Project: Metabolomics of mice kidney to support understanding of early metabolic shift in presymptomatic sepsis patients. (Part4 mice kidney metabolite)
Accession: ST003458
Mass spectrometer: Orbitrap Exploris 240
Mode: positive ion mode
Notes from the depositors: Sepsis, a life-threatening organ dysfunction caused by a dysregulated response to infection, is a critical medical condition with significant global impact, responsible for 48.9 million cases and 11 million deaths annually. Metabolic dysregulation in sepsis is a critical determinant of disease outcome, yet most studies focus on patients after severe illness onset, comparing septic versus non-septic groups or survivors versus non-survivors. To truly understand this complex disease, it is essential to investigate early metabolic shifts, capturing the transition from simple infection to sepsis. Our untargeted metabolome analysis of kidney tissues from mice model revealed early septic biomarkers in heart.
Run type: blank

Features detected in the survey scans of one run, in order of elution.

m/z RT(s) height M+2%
206.988 891 6.4e4 -
88.039 892 6.8e4 -
502.840 893 7.5e4 -
245.051 893 7.2e4 -
265.253 893 6.4e4 -
489.314 893 8.0e4 -
184.144 893 5.4e4 -
630.194 894 1.0e5 -
229.199 894 7.4e4 -
199.133 894 7.0e4 -
580.783 894 5.3e4 -
305.244 895 7.9e4 -
153.127 895 7.4e4 -
154.123 895 5.8e4 -
242.212 895 6.9e4 -
285.206 895 6.6e4 -
628.195 896 2.7e5 -
452.395 896 6.9e4 -
380.337 897 5.7e4 -
